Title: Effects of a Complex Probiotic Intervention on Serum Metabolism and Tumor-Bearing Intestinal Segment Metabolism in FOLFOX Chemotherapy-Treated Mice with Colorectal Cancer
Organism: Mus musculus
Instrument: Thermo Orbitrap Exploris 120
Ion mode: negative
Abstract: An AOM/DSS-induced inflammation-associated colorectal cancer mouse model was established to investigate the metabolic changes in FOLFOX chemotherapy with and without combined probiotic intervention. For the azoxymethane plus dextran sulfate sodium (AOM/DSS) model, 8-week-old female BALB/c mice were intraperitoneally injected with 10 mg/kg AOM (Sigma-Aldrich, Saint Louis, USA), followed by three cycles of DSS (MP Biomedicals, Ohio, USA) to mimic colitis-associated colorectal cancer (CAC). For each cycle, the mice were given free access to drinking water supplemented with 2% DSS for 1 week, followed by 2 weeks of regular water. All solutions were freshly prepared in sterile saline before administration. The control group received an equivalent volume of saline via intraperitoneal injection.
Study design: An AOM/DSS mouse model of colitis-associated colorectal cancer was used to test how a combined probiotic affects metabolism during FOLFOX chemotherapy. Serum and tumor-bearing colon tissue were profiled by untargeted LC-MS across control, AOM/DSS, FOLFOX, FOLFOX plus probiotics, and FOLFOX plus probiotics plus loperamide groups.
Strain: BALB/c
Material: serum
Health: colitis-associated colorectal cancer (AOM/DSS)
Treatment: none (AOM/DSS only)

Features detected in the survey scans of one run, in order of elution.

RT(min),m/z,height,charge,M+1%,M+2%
4.17,342.875,5.1e4,-,-,-
4.17,181.937,5.0e4,-,-,-
4.17,303.130,5.0e4,-,-,-
4.17,390.962,4.3e4,-,-,-
4.17,138.987,3.9e4,-,-,-
4.17,234.012,3.2e4,-,-,-
4.17,321.063,2.9e4,-,-,-
4.17,235.991,2.9e4,-,-,-
4.17,296.085,2.9e4,-,-,-
4.17,176.895,2.7e4,-,-,-
4.17,191.965,2.6e4,-,-,-
4.17,396.796,2.5e4,-,-,-
4.17,166.014,2.4e4,-,-,-
4.17,233.077,2.4e4,-,-,-
4.17,277.036,2.2e4,-,-,-
4.17,149.944,2.2e4,-,-,-
4.17,355.032,2.1e4,-,-,-
4.18,88.988,1.6e6,1,2,-
4.18,133.014,1.5e6,1,5,-
4.18,287.952,1.4e6,-,-,-
4.18,366.926,1.0e6,1,19,10
4.18,272.882,7.7e5,-,-,-
4.18,210.972,7.6e5,-,-,-
4.18,289.948,6.8e5,1,12,-
4.18,330.996,6.4e5,1,14,6
4.18,101.024,5.6e5,-,-,-
4.18,191.019,5.1e5,1,8,-
4.18,282.975,3.5e5,-,-,-
4.18,290.945,3.5e5,-,-,-
4.18,365.930,2.3e5,-,-,-
4.18,314.964,2.2e5,-,-,-
4.18,209.975,1.9e5,-,-,-
4.18,329.999,1.5e5,-,-,-
4.18,273.882,1.5e5,-,-,-
4.18,115.003,1.4e5,-,-,-
4.18,235.008,1.4e5,-,-,-
4.18,444.903,1.4e5,-,-,-
4.18,408.973,1.3e5,-,-,-
4.18,192.961,8.9e4,-,-,-
4.18,281.978,8.7e4,-,-,-
4.18,145.014,7.6e4,-,-,-
4.18,282.948,7.5e4,-,-,-
4.18,274.879,7.4e4,-,-,-
4.18,132.030,7.0e4,-,-,-
4.18,216.964,4.1e4,-,-,-
4.18,211.971,4.1e4,-,-,-
4.18,199.953,3.7e4,-,-,-
4.18,333.058,3.4e4,-,-,-
4.18,212.969,3.2e4,-,-,-
4.18,378.962,2.7e4,-,-,-
4.18,284.971,2.4e4,-,-,-
4.19,262.953,2.4e5,-,-,-
4.19,200.965,9.6e4,-,-,-
4.19,340.930,8.8e4,-,-,-
4.19,243.895,4.0e4,-,-,-
4.19,364.950,2.8e4,-,-,-
4.19,216.919,2.2e4,-,-,-
4.19,244.939,2.2e4,-,-,-
4.21,298.922,3.4e4,-,-,-
4.21,322.940,1.9e4,-,-,-
4.22,111.008,4.9e5,1,6,-
4.22,85.029,4.1e5,1,4,-
4.22,171.006,9.4e4,-,-,-
4.22,187.024,2.9e4,-,-,-
4.23,303.083,3.9e5,-,-,-
4.23,285.072,2.4e5,-,-,-
4.23,212.980,2.2e5,-,-,-
4.23,246.981,2.8e4,-,-,-
4.25,210.028,2.4e4,-,-,-
4.26,173.965,1.1e5,-,-,-
4.27,189.040,2.3e4,-,-,-
4.27,209.009,2.0e4,-,-,-
4.30,595.770,3.0e4,2,55,-
4.30,229.010,2.1e4,-,-,-
4.31,175.024,3.6e5,1,7,-
4.31,157.014,3.9e4,-,-,-
4.31,274.975,3.3e4,-,-,-
4.31,328.983,2.0e4,-,-,-
4.31,138.980,1.8e4,-,-,-
4.33,230.039,2.8e4,-,-,-
4.33,345.015,2.4e4,-,-,-
4.34,181.009,3.0e4,-,-,-
4.34,467.090,2.0e4,-,-,-
4.40,794.823,1.6e5,2,71,-
4.42,387.025,2.1e4,-,-,-
4.44,344.957,2.6e4,-,-,-
4.45,158.993,1.5e5,-,-,-
4.45,660.291,6.7e4,2,61,-
4.45,710.814,5.5e4,2,86,-
4.46,146.966,1.1e6,-,-,-
4.52,781.317,4.6e5,2,72,-
4.52,520.877,3.6e4,-,-,-
4.53,242.051,4.4e4,-,-,-
4.55,803.829,1.4e5,-,-,-
4.55,789.829,2.3e4,-,-,-
4.55,203.103,2.1e4,-,-,-
4.56,818.851,1.8e6,2,84,-
4.56,768.327,4.6e5,2,80,-
4.56,829.842,1.9e5,2,74,-
4.56,545.565,1.3e5,3,79,-
4.56,143.991,7.2e4,-,-,-
4.56,90.984,6.6e4,-,-,-
4.56,837.829,6.4e4,2,115,-
4.56,840.832,5.9e4,2,87,-
4.56,848.818,5.5e4,2,73,-
4.56,91.040,5.4e4,-,-,-
4.56,779.319,4.0e4,2,81,-
4.56,162.030,3.5e4,-,-,-
4.56,511.883,3.3e4,3,79,-
4.56,305.022,2.6e4,-,-,-
4.56,154.975,2.4e4,-,-,-
4.56,91.095,2.3e4,-,-,-
4.56,192.972,2.0e4,-,-,-
4.56,193.035,1.9e4,-,-,-
4.56,170.991,1.9e4,-,-,-
4.56,209.045,1.8e4,-,-,-
4.57,141.016,9.0e5,-,-,-
4.57,101.024,5.9e5,1,6,-
4.57,787.316,5.6e4,2,74,-
4.57,381.008,3.3e4,-,-,-
4.57,236.987,2.7e4,-,-,-
4.57,859.810,2.4e4,2,77,-
4.57,851.824,2.2e4,-,-,-
4.58,117.019,1.4e5,-,-,-
4.58,796.322,1.3e5,2,61,-
4.58,121.029,6.7e4,-,-,-
4.58,967.465,5.6e4,3,148,-
4.58,178.983,3.3e4,-,-,-
4.60,967.576,9.0e4,-,-,-
4.60,899.878,5.5e4,2,94,-
4.60,896.901,5.5e4,2,83,-
4.60,373.042,3.3e4,-,-,-
4.60,259.022,2.6e4,-,-,-
4.60,967.243,2.5e4,1,72,-
4.61,804.320,4.3e5,2,79,-
4.61,195.050,9.1e4,-,-,-
4.61,115.003,7.9e4,-,-,-
4.61,360.952,3.2e4,-,-,-
4.61,1088.276,2.5e4,-,-,-
4.61,140.011,2.0e4,-,-,-
4.62,1088.775,8.4e4,-,-,-
4.62,239.039,8.4e4,-,-,-
4.62,1088.524,7.2e4,-,-,-
4.62,101.981,5.5e4,-,-,-
4.62,968.023,4.7e4,-,-,-
4.62,161.009,3.8e4,-,-,-
4.62,223.019,2.3e4,-,-,-
4.64,320.046,4.0e4,-,-,-
4.64,242.079,3.6e4,-,-,-
4.64,302.146,2.4e4,-,-,-
4.65,1088.650,7.5e4,-,-,-
4.65,967.687,7.2e4,-,-,-
4.65,299.005,3.5e4,-,-,-
4.66,116.928,1.8e5,-,-,-
4.66,870.720,3.4e4,-,-,-
4.66,1090.779,3.1e4,-,-,-
4.66,969.802,1.9e4,-,-,-
4.68,274.140,7.2e4,-,-,-
4.68,1088.401,4.6e4,2,166,-
4.68,1089.278,3.4e4,-,-,-
4.68,332.991,3.1e4,-,-,-
4.68,835.241,2.2e4,-,-,-
4.68,221.030,1.9e4,-,-,-
4.69,824.250,1.3e5,2,107,-
4.69,147.029,9.2e4,-,-,-
4.69,1089.152,5.2e4,-,-,-
4.69,163.024,3.4e4,-,-,-
4.69,870.919,3.3e4,-,-,-
4.69,89.991,3.0e4,-,-,-
4.69,239.016,2.7e4,-,-,-
4.69,378.962,2.1e4,-,-,-
4.69,155.065,2.1e4,-,-,-
4.70,967.911,5.5e4,-,-,-
4.70,967.356,5.0e4,-,-,-
4.72,425.080,8.5e4,-,-,-
4.72,870.818,4.5e4,-,-,-
4.72,236.065,2.8e4,-,-,-
4.72,99.008,2.7e4,-,-,-
4.73,149.046,3.7e4,-,-,-
4.73,112.040,2.9e4,-,-,-
4.73,368.058,2.9e4,-,-,-
4.73,382.976,1.9e4,-,-,-
4.73,209.030,1.9e4,-,-,-
4.74,88.988,1.2e6,-,-,-
4.74,141.016,8.5e5,-,-,-
4.74,154.062,2.7e5,-,-,-
4.74,262.952,2.1e5,-,-,-
4.74,174.988,1.6e5,-,-,-
4.74,340.930,1.4e5,1,18,-
4.74,611.143,9.3e4,1,26,-
4.74,305.000,4.2e4,-,-,-
4.74,75.008,2.8e4,-,-,-
4.74,263.952,2.2e4,-,-,-
4.75,111.008,3.3e5,-,-,-
4.75,871.020,4.0e4,-,-,-
4.75,181.014,3.1e4,-,-,-
4.75,313.003,2.2e4,-,-,-
4.75,194.893,2.0e4,-,-,-
4.77,205.035,7.2e4,-,-,-
4.77,305.068,3.4e4,-,-,-
4.78,1089.024,5.4e4,-,-,-
4.78,274.989,3.0e4,-,-,-
4.78,969.580,2.9e4,-,-,-
4.78,387.832,2.2e4,-,-,-
4.78,135.045,2.2e4,-,-,-
4.79,372.970,2.6e5,-,-,-
4.79,87.008,7.7e4,-,-,-
4.79,202.026,2.8e4,-,-,-
4.79,243.894,1.9e4,-,-,-
4.81,111.008,4.2e5,-,-,-
4.81,116.928,2.7e5,-,-,-
4.81,415.016,4.7e4,-,-,-
4.81,118.998,4.5e4,-,-,-
4.81,191.004,3.3e4,-,-,-
4.81,216.059,3.3e4,-,-,-
4.81,380.934,2.2e4,-,-,-
4.82,191.028,9.1e4,-,-,-
4.82,191.031,8.9e4,-,-,-
4.82,371.973,7.0e4,-,-,-
4.82,385.006,5.0e4,-,-,-
4.82,870.619,3.5e4,-,-,-
4.82,90.027,3.4e4,-,-,-
4.82,298.931,3.3e4,-,-,-
4.82,282.958,3.3e4,-,-,-
4.82,191.001,2.5e4,-,-,-
4.82,194.917,2.3e4,-,-,-
4.82,314.905,1.9e4,-,-,-
4.82,328.026,1.8e4,-,-,-
4.83,294.992,4.9e5,1,9,3
4.83,293.996,1.4e5,-,-,-
4.83,178.972,5.1e4,-,-,-
4.83,968.136,2.2e4,-,-,-
4.83,374.967,2.1e4,-,-,-
4.84,234.913,4.9e4,-,-,-
4.84,373.970,3.7e4,-,-,-
4.84,337.039,3.6e4,-,-,-
4.84,450.947,2.9e4,-,-,-
4.86,174.946,8.6e4,-,-,-
4.86,98.024,4.9e4,-,-,-
4.86,213.085,4.4e4,-,-,-
4.86,270.002,3.4e4,-,-,-
4.86,177.040,2.2e4,-,-,-
4.87,89.024,9.0e5,-,-,-
4.87,96.969,3.1e5,-,-,-
4.87,116.928,3.0e5,-,-,-
4.87,87.008,6.7e4,-,-,-
4.87,78.959,5.5e4,-,-,-
4.87,115.040,3.4e4,-,-,-
4.87,125.024,3.1e4,-,-,-
4.87,305.047,2.9e4,-,-,-
4.87,122.024,2.6e4,-,-,-
4.87,112.012,2.6e4,-,-,-
4.87,171.066,2.5e4,-,-,-
4.87,194.946,2.0e4,-,-,-
4.87,216.928,1.9e4,-,-,-
4.87,189.124,1.9e4,-,-,-
4.87,271.080,1.9e4,-,-,-
4.87,185.118,1.8e4,-,-,-
4.88,131.082,2.1e5,1,6,-
4.88,255.106,5.1e4,-,-,-
4.88,1090.906,1.9e4,-,-,-
4.89,145.098,4.8e5,-,-,-
4.89,283.255,3.1e4,-,-,-
4.91,173.104,2.7e5,-,-,-
4.91,129.055,3.1e4,-,-,-
4.91,969.693,3.0e4,-,-,-
4.91,293.062,2.9e4,-,-,-
4.91,160.061,2.6e4,-,-,-
4.92,229.979,2.3e4,-,-,-
4.92,258.081,2.2e4,-,-,-
4.92,341.191,1.9e4,-,-,-
4.93,355.977,1.6e5,-,-,-
4.93,278.999,5.1e4,-,-,-
4.94,319.062,1.1e5,1,14,-
4.94,320.047,4.9e4,-,-,-
4.94,307.956,4.5e4,-,-,-
4.94,313.185,3.8e4,-,-,-
4.96,356.170,6.0e4,-,-,-
4.96,265.056,4.0e4,-,-,-
4.97,278.000,4.5e5,-,-,-
4.97,330.031,5.9e4,-,-,-
4.98,134.894,4.2e4,-,-,-
4.99,373.896,7.7e4,-,-,-
4.99,146.101,3.7e4,-,-,-
4.99,385.933,1.8e4,-,-,-
5.01,96.969,2.1e5,-,-,-
5.01,398.123,7.0e4,1,21,-
5.01,248.988,4.3e4,-,-,-
5.01,469.160,2.1e4,-,-,-
5.02,348.041,4.4e4,-,-,-
5.03,161.913,2.8e4,-,-,-
5.04,325.966,1.1e5,1,18,-
5.04,307.150,5.6e4,-,-,-
5.04,142.050,3.5e4,-,-,-
5.06,237.950,1.4e5,-,-,-
5.06,356.977,3.8e4,-,-,-
5.06,433.954,3.0e4,-,-,-
5.06,249.986,2.7e4,-,-,-
5.06,374.895,2.1e4,-,-,-
5.06,451.874,2.0e4,-,-,-
5.07,313.930,1.4e6,-,-,-
5.07,295.919,1.1e5,-,-,-
5.07,403.944,3.5e4,-,-,-
5.07,279.996,3.4e4,-,-,-
5.07,252.923,3.0e4,-,-,-
5.08,237.957,3.9e4,-,-,-
5.08,117.055,2.1e4,-,-,-
5.09,247.989,3.6e5,-,-,-
5.09,227.101,1.0e5,-,-,-
5.12,296.919,2.1e4,-,-,-
5.13,312.855,8.1e4,-,-,-
5.15,88.988,5.0e5,-,-,-
5.15,103.040,3.0e5,-,-,-
5.15,166.983,1.3e5,-,-,-
5.15,124.040,1.2e5,-,-,-
5.15,82.954,9.2e4,-,-,-
5.15,227.004,8.8e4,-,-,-
5.15,309.855,6.6e4,-,-,-
5.15,242.872,6.6e4,-,-,-
5.15,174.954,6.2e4,-,-,-
5.15,314.857,3.8e4,-,-,-
5.15,373.970,2.9e4,-,-,-
5.15,136.991,2.7e4,-,-,-
5.15,450.947,2.4e4,-,-,-
5.15,159.893,2.2e4,-,-,-
5.16,141.016,6.9e5,-,-,-
5.16,236.952,3.6e5,-,-,-
5.16,315.926,1.5e5,-,-,-
5.16,232.978,1.1e5,-,-,-
5.16,238.869,1.1e5,-,-,-
5.16,176.894,1.0e5,-,-,-
5.16,310.854,8.4e4,-,-,-
5.16,154.947,6.6e4,-,-,-
5.16,239.871,6.5e4,-,-,-
5.16,117.928,5.5e4,-,-,-
5.16,233.923,5.3e4,-,-,-
5.16,111.020,5.3e4,-,-,-
5.16,126.905,4.9e4,-,-,-
5.16,334.896,4.4e4,-,-,-
5.16,444.903,4.2e4,1,29,-
5.16,370.868,3.3e4,-,-,-
5.16,114.934,2.7e4,-,-,-
5.16,266.908,2.2e4,-,-,-
5.16,341.929,2.1e4,-,-,-
5.17,195.905,9.8e5,1,8,4
5.17,350.859,4.9e5,1,26,13
5.17,391.907,3.7e5,1,27,18
5.17,192.911,3.4e5,-,-,-
5.17,314.929,3.3e5,-,-,-
5.17,274.879,2.1e5,-,-,-
5.17,284.919,1.3e5,1,24,-
5.17,270.888,1.2e5,-,-,-
5.17,428.837,9.2e4,1,35,27
5.17,173.957,8.9e4,-,-,-
5.17,390.832,7.3e4,-,-,-
5.17,469.884,5.1e4,1,38,32
5.17,388.831,4.9e4,-,-,-
5.17,84.951,4.6e4,-,-,-
5.17,311.855,4.1e4,-,-,-
5.17,368.922,3.2e4,-,-,-
5.17,316.925,3.1e4,-,-,-
5.17,275.879,3.1e4,-,-,-
5.17,292.945,2.6e4,-,-,-
5.17,238.949,2.1e4,-,-,-
5.17,506.814,2.1e4,-,-,-
5.17,177.903,1.9e4,-,-,-
5.18,116.928,4.9e5,-,-,-
5.18,196.903,3.0e5,-,-,-
5.18,240.870,1.6e5,-,-,-
5.18,196.994,1.2e5,-,-,-
5.18,237.870,1.1e5,-,-,-
5.18,234.871,9.5e4,-,-,-
5.18,310.901,8.0e4,1,24,-
5.18,236.869,6.6e4,-,-,-
5.18,367.925,5.1e4,-,-,-
5.18,318.847,4.2e4,-,-,-
5.18,244.960,3.8e4,-,-,-
5.18,234.921,3.6e4,-,-,-
5.18,90.009,3.3e4,-,-,-
5.18,389.832,3.2e4,-,-,-
5.18,304.927,2.7e4,-,-,-
5.18,348.934,2.4e4,-,-,-
5.18,332.848,2.3e4,-,-,-
5.18,467.140,2.3e4,-,-,-
5.20,172.957,8.1e5,-,-,-
5.20,273.882,4.7e5,-,-,-
5.20,232.924,3.7e5,-,-,-
5.20,208.934,1.4e5,-,-,-
5.20,230.075,8.2e4,-,-,-
5.20,306.856,5.7e4,-,-,-
5.20,387.832,5.3e4,-,-,-
5.20,256.919,4.4e4,-,-,-
5.20,384.833,4.0e4,-,-,-
5.20,362.895,3.0e4,-,-,-
5.20,392.834,2.8e4,-,-,-
5.20,162.893,2.6e4,-,-,-
5.20,396.864,2.5e4,-,-,-
5.20,348.865,2.5e4,-,-,-
5.20,156.001,2.1e4,-,-,-
5.20,317.847,2.0e4,-,-,-
